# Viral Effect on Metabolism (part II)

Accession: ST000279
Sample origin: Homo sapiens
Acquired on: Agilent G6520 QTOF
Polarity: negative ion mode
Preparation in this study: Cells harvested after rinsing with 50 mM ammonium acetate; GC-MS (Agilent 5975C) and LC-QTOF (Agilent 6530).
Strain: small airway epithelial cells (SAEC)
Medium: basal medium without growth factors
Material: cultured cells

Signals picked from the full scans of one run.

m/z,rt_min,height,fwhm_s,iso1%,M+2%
400.114,2.90,2.1e3,30,-,-
821.533,2.92,5.3e3,9,49,-
544.966,2.92,4.6e3,31,-,-
825.562,2.92,4.1e3,9,62,-
819.521,2.92,3.3e3,9,-,-
504.272,2.92,3.2e3,10,-,-
439.089,2.92,1.6e3,12,-,-
489.280,2.93,4.8e3,13,-,-
494.969,2.93,4.7e3,32,-,-
430.974,2.93,3.6e3,38,-,-
490.290,2.93,1.6e3,8,-,-
352.855,2.95,1.8e3,51,-,-
793.502,2.97,4.7e3,11,53,-
291.098,2.97,2.3e3,20,-,-
444.973,2.98,4.3e3,37,-,-
1115.648,2.98,4.2e3,9,52,31
480.971,2.98,2.6e3,34,-,-
1113.633,2.98,2.0e3,10,67,-
806.429,2.98,1.7e3,16,-,-
269.044,2.98,1.7e3,5,-,-
767.486,3.00,4.8e3,11,51,-
1087.618,3.00,2.5e3,11,61,-
243.063,3.00,2.4e3,28,-,-
286.048,3.00,2.2e3,52,-,-
759.517,3.00,2.2e3,10,47,-
351.098,3.00,2.0e3,38,-,-
497.312,3.00,1.6e3,9,-,-
741.473,3.02,3.0e3,10,-,-
181.066,3.02,2.2e3,29,-,-
307.159,3.02,2.1e3,28,-,-
249.050,3.03,5.0e3,14,-,-
380.976,3.03,4.5e3,39,-,-
409.263,3.03,3.7e3,8,31,-
453.285,3.03,2.7e3,10,-,-
439.275,3.03,2.1e3,11,-,-
365.240,3.05,4.8e3,8,31,-
395.248,3.05,3.0e3,9,-,-
557.329,3.05,2.2e3,8,-,-
473.281,3.07,5.2e3,10,-,-
502.291,3.07,4.7e3,13,41,-
474.277,3.07,2.9e3,10,-,-
401.056,3.08,3.7e3,16,-,-
513.307,3.08,3.4e3,11,-,-
351.221,3.08,3.4e3,12,-,-
820.409,3.08,2.5e3,13,52,-
663.332,3.08,1.9e3,39,-,-
822.420,3.08,1.8e3,13,57,-
475.288,3.08,1.6e3,18,-,-
691.452,3.10,3.0e3,10,37,-
778.400,3.10,2.9e3,13,43,-
335.223,3.10,2.7e3,4,-,-
394.975,3.12,5.3e3,39,-,-
255.027,3.12,2.8e3,48,-,-
693.466,3.12,2.4e3,21,36,-
195.047,3.12,1.7e3,11,-,-
257.047,3.13,4.4e3,50,-,-
452.276,3.13,4.3e3,15,39,-
500.276,3.13,3.3e3,14,50,-
194.940,3.13,2.6e3,59,-,-
556.283,3.13,2.5e3,9,-,-
165.024,3.13,2.2e3,47,-,-
131.031,3.13,2.2e3,41,-,-
144.993,3.13,1.9e3,43,-,-
368.979,3.13,1.9e3,8,-,-
529.303,3.13,1.7e3,14,-,-
323.202,3.15,3.1e3,9,-,-
476.281,3.15,3.0e3,17,40,-
1089.632,3.15,2.9e3,17,63,-
194.988,3.15,2.9e3,57,-,-
426.256,3.15,2.2e3,9,-,-
411.242,3.15,1.6e3,9,-,-
377.231,3.17,3.1e3,6,-,-
485.279,3.17,2.6e3,15,-,-
448.262,3.17,2.0e3,17,-,-
222.135,3.17,1.9e3,37,-,-
269.048,3.17,1.8e3,15,-,-
269.244,3.18,3.0e3,23,-,-
367.213,3.18,2.7e3,9,-,-
174.958,3.18,1.9e3,79,-,-
344.983,3.20,4.4e3,37,-,-
244.987,3.20,2.6e3,48,-,-
287.100,3.22,3.0e3,81,-,-
222.032,3.22,2.9e3,33,-,-
807.422,3.22,2.6e3,8,46,-
600.357,3.22,2.5e3,10,51,-
581.513,3.22,2.1e3,11,-,-
275.105,3.23,3.1e3,109,-,-
651.294,3.23,1.8e3,9,-,-
174.059,3.25,1.9e3,54,-,-
349.205,3.27,4.8e3,8,-,-
223.028,3.27,1.8e3,11,-,-
432.261,3.27,1.7e3,57,-,-
262.074,3.28,2.4e3,57,-,-
212.089,3.30,4.7e3,10,-,-
294.985,3.30,2.0e3,31,-,-
192.071,3.30,1.8e3,58,-,-
335.190,3.32,2.2e3,16,-,-
448.257,3.32,2.0e3,27,-,-
494.182,3.33,4.4e3,43,35,-
395.387,3.33,2.8e3,16,37,-
170.080,3.33,2.5e3,29,-,-
248.057,3.33,2.2e3,11,-,-
185.153,3.33,2.0e3,63,-,-
444.976,3.33,1.7e3,8,-,-
268.150,3.35,2.8e3,83,-,-
132.999,3.37,2.6e3,201,-,-
285.260,3.37,1.7e3,17,-,-
236.050,3.38,2.5e3,54,-,-
351.102,3.38,2.0e3,12,-,-
381.372,3.38,1.8e3,20,-,-
685.238,3.38,1.6e3,8,-,-
279.148,3.40,2.9e3,7,-,-
285.198,3.40,2.5e3,17,-,-
528.163,3.40,2.1e3,44,-,-
372.113,3.40,1.8e3,20,-,-
357.175,3.42,1.7e3,19,-,-
391.358,3.42,1.7e3,10,-,-
250.144,3.42,1.7e3,11,-,-
667.301,3.43,3.8e3,13,45,-
369.114,3.43,3.3e3,41,-,-
404.210,3.43,1.9e3,18,-,-
330.079,3.43,1.9e3,68,-,-
516.156,3.43,1.8e3,21,-,-
270.150,3.43,1.8e3,36,-,-
157.079,3.43,1.7e3,9,-,-
324.150,3.43,1.6e3,20,-,-
205.054,3.45,4.5e3,156,-,-
307.160,3.45,3.9e3,17,-,-
214.052,3.45,1.8e3,41,-,-
361.187,3.45,1.7e3,27,-,-
337.238,3.47,2.4e3,5,-,-
372.106,3.48,1.7e3,13,-,-
101.025,3.50,5.1e3,45,-,-
653.285,3.50,4.3e3,14,41,-
183.014,3.50,3.9e3,22,-,-
230.989,3.50,2.9e3,29,-,-
547.170,3.50,1.8e3,22,-,-
432.251,3.50,1.7e3,6,-,-
383.116,3.50,1.7e3,10,-,-
226.073,3.50,1.7e3,34,-,-
446.229,3.52,2.7e3,11,-,-
351.096,3.52,1.8e3,8,-,-
199.079,3.52,1.8e3,31,-,-
95.014,3.52,1.7e3,83,-,-
184.060,3.53,4.6e3,24,-,-
131.033,3.53,4.0e3,35,-,-
315.108,3.53,3.1e3,18,-,-
269.206,3.53,3.1e3,26,-,-
107.036,3.53,2.5e3,23,-,-
363.325,3.53,2.2e3,11,-,-
503.161,3.53,2.1e3,76,-,-
397.147,3.53,1.7e3,13,-,-
283.031,3.55,5.0e3,21,-,-
339.326,3.55,4.7e3,14,28,-
413.128,3.55,4.3e3,66,-,-
181.067,3.55,3.4e3,40,-,-
280.986,3.55,2.1e3,10,-,-
248.051,3.55,1.7e3,15,-,-
71.015,3.57,5.1e3,44,-,-
272.106,3.57,2.6e3,53,-,-
337.137,3.57,1.8e3,30,-,-
398.121,3.58,4.4e3,31,-,-
149.046,3.58,3.0e3,24,-,-
236.047,3.58,2.2e3,9,-,-
115.066,3.58,1.9e3,11,-,-
361.007,3.58,1.7e3,48,-,-
481.300,3.58,1.7e3,11,-,-
85.030,3.60,3.3e3,86,-,-
337.238,3.60,2.9e3,46,-,-
639.271,3.60,2.8e3,15,38,-
70.067,3.60,2.4e3,54,-,-
279.228,3.60,2.0e3,35,-,-
355.286,3.62,3.6e3,16,-,-
325.305,3.62,2.1e3,8,-,-
433.284,3.62,1.7e3,19,-,-
297.029,3.62,1.7e3,25,-,-
335.294,3.63,2.0e3,9,-,-
223.025,3.63,1.9e3,8,-,-
355.150,3.63,1.8e3,30,-,-
294.119,3.65,2.0e3,27,-,-
257.138,3.65,1.8e3,34,-,-
372.107,3.65,1.7e3,10,-,-
911.562,3.67,4.4e3,15,57,-
1026.624,3.67,3.0e3,17,62,43
333.279,3.67,2.1e3,13,-,-
901.585,3.67,1.9e3,8,58,-
355.155,3.67,1.6e3,18,-,-
909.546,3.68,4.3e3,15,55,-
907.531,3.68,1.8e3,18,60,-
145.035,3.70,1.8e3,84,-,-
899.588,3.70,1.7e3,10,53,-
611.259,3.70,1.7e3,19,-,-
383.120,3.70,1.6e3,7,-,-
869.552,3.72,2.0e3,16,-,-
354.247,3.73,1.7e3,11,-,-
881.517,3.75,2.3e3,19,58,-
273.104,3.75,2.1e3,57,-,-
171.103,3.78,4.4e3,184,-,-
463.323,3.78,3.6e3,14,-,-
315.113,3.78,1.9e3,8,-,-
611.266,3.80,2.1e3,17,-,-
347.159,3.80,2.0e3,11,-,-
250.021,3.80,1.9e3,7,-,-
473.208,3.82,3.1e3,42,-,-
416.271,3.82,1.6e3,40,-,-
299.258,3.83,3.6e3,13,-,-
422.323,3.83,2.7e3,15,-,-
843.537,3.83,2.7e3,15,55,-
303.231,3.83,2.5e3,15,-,-
1000.608,3.83,1.9e3,19,-,-
308.189,3.83,1.8e3,9,-,-
511.337,3.83,1.7e3,8,-,-
236.048,3.85,2.8e3,72,-,-
312.165,3.85,2.4e3,10,-,-
365.262,3.85,2.0e3,17,-,-
625.381,3.87,2.7e3,18,-,-
611.260,3.87,1.9e3,13,-,-
345.281,3.87,1.7e3,10,-,-
817.522,3.88,1.6e3,16,-,-
230.992,3.90,2.2e3,6,-,-
270.147,3.90,1.6e3,10,-,-
386.272,3.92,4.5e3,15,29,-
262.074,3.92,2.6e3,4,-,-
855.499,3.92,2.5e3,21,64,-
494.173,3.93,2.9e3,18,-,-
358.156,3.93,1.8e3,61,-,-
286.049,3.93,1.7e3,6,-,-
291.102,3.95,3.1e3,88,-,-
507.332,3.95,2.3e3,10,-,-
974.592,3.95,2.2e3,18,55,-
795.532,3.97,2.7e3,17,-,-
829.483,3.97,2.3e3,17,50,-
174.046,3.97,2.2e3,18,-,-
972.579,3.97,1.9e3,16,63,-
181.068,3.97,1.7e3,35,-,-
475.303,3.97,1.7e3,10,-,-
267.231,4.00,3.7e3,21,-,-
397.146,4.00,2.1e3,17,-,-
435.287,4.00,2.0e3,7,-,-
317.250,4.00,1.9e3,8,-,-
449.293,4.02,5.1e3,15,39,-
384.258,4.02,3.6e3,14,-,-
535.305,4.02,3.2e3,18,39,-
295.222,4.02,3.0e3,10,-,-
410.182,4.02,2.4e3,35,-,-
265.037,4.02,2.2e3,17,-,-
307.165,4.02,1.7e3,9,-,-
318.121,4.03,3.0e3,18,-,-
248.054,4.03,1.9e3,26,-,-
420.137,4.03,1.8e3,44,-,-
597.340,4.05,4.3e3,13,36,-
250.020,4.05,2.0e3,19,-,-
394.291,4.07,2.6e3,17,-,-
381.085,4.07,2.6e3,53,-,-
781.480,4.07,2.5e3,18,-,-
395.208,4.07,1.8e3,52,-,-
562.169,4.07,1.7e3,35,-,-
330.143,4.08,4.8e3,60,-,-
115.068,4.08,2.8e3,52,-,-
251.202,4.08,2.5e3,17,-,-
780.472,4.08,2.2e3,16,-,-
413.120,4.08,1.7e3,8,-,-
388.150,4.08,1.7e3,15,-,-
598.251,4.10,4.9e3,54,-,-
290.038,4.10,3.9e3,58,-,-
507.274,4.10,3.3e3,15,31,-
533.285,4.10,2.4e3,20,-,-
312.165,4.10,2.2e3,9,-,-
700.360,4.10,2.1e3,16,56,-
494.162,4.10,2.0e3,15,-,-
355.153,4.10,1.9e3,8,-,-
447.136,4.10,1.8e3,15,-,-
620.237,4.10,1.8e3,20,-,-
195.049,4.10,1.8e3,34,-,-
353.209,4.10,1.6e3,9,-,-
403.142,4.10,1.6e3,23,-,-
295.227,4.12,2.8e3,6,-,-
483.285,4.12,2.3e3,7,-,-
838.260,4.12,2.2e3,31,-,-
157.073,4.12,2.0e3,13,-,-
386.118,4.12,1.7e3,24,-,-
329.233,4.13,2.1e3,6,-,-
150.043,4.13,1.7e3,11,-,-
347.151,4.15,2.0e3,30,-,-
297.031,4.15,1.8e3,38,-,-
482.175,4.17,2.2e3,46,-,-
372.109,4.17,2.0e3,32,-,-
318.120,4.18,3.9e3,12,-,-
613.222,4.18,3.8e3,54,35,-
194.057,4.18,3.7e3,225,-,-
483.276,4.18,2.3e3,8,-,-
540.167,4.18,2.1e3,15,-,-
641.213,4.18,1.8e3,25,-,-
251.076,4.18,1.8e3,7,-,-
291.156,4.18,1.7e3,20,-,-
481.249,4.20,3.5e3,18,37,-
315.109,4.20,2.5e3,51,-,-
311.215,4.22,3.5e3,13,-,-
220.066,4.22,3.2e3,225,-,-
540.159,4.22,2.2e3,9,-,-
327.161,4.22,2.2e3,14,-,-
635.202,4.22,2.1e3,28,-,-
316.110,4.22,1.6e3,26,-,-
609.267,4.23,4.0e3,52,-,-
212.066,4.23,3.9e3,52,-,-
823.291,4.23,3.5e3,31,-,-
373.174,4.23,3.3e3,49,-,-
312.020,4.23,2.5e3,73,-,-
312.169,4.23,2.2e3,18,-,-
286.048,4.23,1.8e3,9,-,-
599.251,4.23,1.6e3,46,-,-
307.164,4.25,2.2e3,21,-,-
214.051,4.25,2.0e3,40,-,-
309.171,4.25,1.9e3,4,-,-
691.214,4.25,1.7e3,34,-,-
518.132,4.27,3.2e3,68,-,-
561.165,4.27,2.8e3,41,-,-
524.133,4.27,2.0e3,48,-,-
225.186,4.28,4.2e3,21,-,-
516.148,4.28,2.6e3,54,44,-
262.071,4.28,2.6e3,22,-,-
845.273,4.28,1.6e3,33,-,-
315.253,4.30,4.1e3,82,-,-
222.034,4.30,4.0e3,95,-,-
279.137,4.30,1.7e3,6,-,-
577.159,4.32,3.4e3,53,38,-
174.049,4.32,2.4e3,8,-,-
285.261,4.32,2.1e3,5,-,-
372.110,4.32,2.0e3,19,-,-
383.116,4.32,2.0e3,14,-,-
741.184,4.33,3.5e3,33,31,93
313.232,4.33,2.7e3,7,-,-
503.161,4.33,2.6e3,54,-,-
116.965,4.33,2.3e3,13,-,-
369.116,4.33,1.9e3,25,-,-
563.145,4.35,5.0e3,53,-,-
727.189,4.35,4.8e3,31,-,-
844.267,4.35,3.4e3,33,-,-
461.043,4.35,2.5e3,36,-,-
641.374,4.35,2.0e3,21,-,-
663.336,4.35,2.0e3,20,46,-
223.030,4.35,1.9e3,29,-,-
1069.305,4.37,2.1e3,26,-,-
199.079,4.37,1.8e3,19,-,-
295.176,4.38,5.0e3,61,-,-
478.155,4.38,3.0e3,29,-,-
285.201,4.38,2.8e3,44,-,-
262.075,4.38,2.7e3,6,-,-
315.106,4.38,2.1e3,13,-,-
329.228,4.38,2.0e3,5,-,-
269.141,4.38,1.8e3,12,-,-
309.176,4.38,1.8e3,10,-,-
387.122,4.38,1.6e3,11,-,-
663.330,4.40,2.2e3,45,42,-
383.066,4.40,1.7e3,15,-,-
721.181,4.42,3.6e3,34,35,-
213.186,4.42,3.1e3,39,-,-
540.177,4.42,2.8e3,11,-,-
340.141,4.42,2.3e3,4,-,-
152.036,4.42,2.3e3,12,-,-
564.150,4.42,1.8e3,44,-,-
499.146,4.42,1.8e3,8,-,-
316.114,4.43,2.1e3,19,-,-
326.128,4.43,1.9e3,38,-,-
251.078,4.45,2.7e3,14,-,-
201.039,4.47,3.0e3,49,-,-
174.053,4.47,2.1e3,7,-,-
749.174,4.47,1.6e3,23,-,-
365.107,4.48,3.6e3,224,-,-
539.142,4.48,3.2e3,43,-,-
223.025,4.48,1.7e3,10,-,-
407.059,4.50,2.2e3,19,-,-
483.134,4.50,2.2e3,21,-,-
430.158,4.50,1.8e3,18,-,-
115.066,4.52,3.2e3,41,-,-
286.050,4.52,2.2e3,15,-,-
506.186,4.55,2.2e3,14,-,-
150.043,4.55,2.2e3,53,-,-
251.074,4.55,2.0e3,9,-,-
372.107,4.55,1.8e3,13,-,-
275.105,4.57,3.5e3,30,-,-
480.967,4.57,1.9e3,11,-,-
581.362,4.57,1.8e3,9,-,-
227.096,4.57,1.6e3,16,-,-
506.192,4.58,2.4e3,11,-,-
263.050,4.58,2.3e3,11,-,-
185.154,4.58,2.2e3,55,-,-
351.099,4.58,2.1e3,9,-,-
254.078,4.58,1.7e3,11,-,-
248.056,4.62,1.9e3,27,-,-
316.118,4.62,1.7e3,9,-,-
269.237,4.63,3.0e3,5,-,-
334.145,4.63,2.2e3,174,-,-
183.015,4.63,1.8e3,16,-,-
567.180,4.63,1.8e3,28,-,-
127.052,4.65,3.3e3,43,-,-
545.198,4.65,2.8e3,19,-,-
291.099,4.65,2.5e3,6,-,-
346.124,4.67,1.9e3,10,-,-
197.001,4.67,1.9e3,23,-,-
